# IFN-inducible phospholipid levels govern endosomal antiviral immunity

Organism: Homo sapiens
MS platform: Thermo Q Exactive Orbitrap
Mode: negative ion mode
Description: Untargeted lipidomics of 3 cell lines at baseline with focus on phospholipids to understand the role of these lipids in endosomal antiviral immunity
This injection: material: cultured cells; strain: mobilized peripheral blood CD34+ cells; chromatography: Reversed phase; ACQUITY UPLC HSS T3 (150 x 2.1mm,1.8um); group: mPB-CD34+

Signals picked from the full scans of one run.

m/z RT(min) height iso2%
668.951 1.09 1.9e6 -
266.964 1.09 1.9e6 -
652.936 1.09 1.7e6 -
750.953 1.09 1.7e6 -
912.962 1.09 1.5e6 -
734.940 1.09 1.4e6 -
816.943 1.09 1.3e6 -
350.964 1.09 1.2e6 -
736.937 1.09 1.1e6 -
580.962 1.09 9.9e5 -
662.965 1.09 9.8e5 -
498.958 1.09 8.5e5 -
334.952 1.09 5.8e5 -
416.955 1.09 5.3e5 -
608.993 1.11 9.5e6 31
690.996 1.11 7.6e6 30
773.000 1.11 5.6e6 -
855.004 1.11 4.4e6 33
676.981 1.11 3.7e6 -
209.004 1.11 3.4e6 -
937.007 1.11 3.0e6 37
758.984 1.11 2.6e6 -
840.987 1.11 2.3e6 -
922.991 1.11 2.1e6 -
1019.010 1.11 1.9e6 30
528.968 1.11 1.8e6 -
774.998 1.11 1.6e6 -
678.980 1.11 1.3e6 -
1101.014 1.11 1.2e6 -
706.971 1.11 1.1e6 -
542.964 1.11 1.1e6 -
624.967 1.11 1.1e6 -
842.985 1.11 1.0e6 -
1086.998 1.11 8.7e5 -
460.960 1.11 6.9e5 -
708.971 1.11 5.1e5 -
692.951 1.11 5.0e5 -
626.967 1.11 4.6e5 -
1028.956 1.11 4.5e5 -
528.948 1.11 4.0e5 -
194.989 1.11 3.5e5 -
359.999 1.11 2.1e5 -
387.027 1.13 6.1e7 3
469.031 1.13 5.3e7 3
551.034 1.13 4.6e7 4
305.024 1.13 4.2e7 2
633.037 1.13 3.5e7 5
715.041 1.13 2.9e7 6
537.018 1.13 1.8e7 5
223.020 1.13 1.8e7 1
455.015 1.13 1.7e7 3
373.012 1.13 1.7e7 3
797.044 1.13 1.7e7 5
619.022 1.13 1.5e7 5
701.025 1.13 1.3e7 6
879.048 1.13 1.1e7 6
291.008 1.13 1.1e7 2
783.029 1.13 8.7e6 8
961.051 1.13 6.9e6 9
865.032 1.13 6.4e6 10
947.035 1.13 4.5e6 10
1043.054 1.13 3.7e6 -
687.009 1.13 3.3e6 -
605.006 1.13 3.3e6 -
523.003 1.13 3.0e6 -
1029.039 1.13 2.7e6 -
1125.058 1.13 1.9e6 -
1111.042 1.13 1.4e6 -
933.020 1.13 1.3e6 32
1004.994 1.13 1.1e6 54
1207.059 1.13 1.0e6 -
788.974 1.13 9.7e5 -
870.977 1.13 8.2e5 -
952.981 1.13 6.8e5 -
1169.002 1.13 5.9e5 -
1042.972 1.13 5.8e5 -
872.040 1.13 5.6e5 -
1034.983 1.13 5.4e5 -
774.958 1.13 4.9e5 -
856.961 1.13 4.9e5 -
872.976 1.13 4.0e5 -
610.950 1.13 3.7e5 -
790.972 1.13 3.6e5 -
1103.015 1.13 3.3e5 -
906.033 1.13 2.9e5 -
1192.964 1.13 2.4e5 -
169.302 1.13 2.2e5 -
567.008 1.15 6.9e6 9
649.012 1.15 6.4e6 11
731.015 1.15 6.1e6 9
485.005 1.15 5.8e6 6
813.018 1.15 4.2e6 13
403.001 1.15 4.0e6 5
716.999 1.15 3.5e6 9
895.022 1.15 3.2e6 -
634.996 1.15 3.0e6 8
440.999 1.15 2.6e6 -
552.992 1.15 2.6e6 8
977.025 1.15 2.3e6 -
769.013 1.15 2.3e6 -
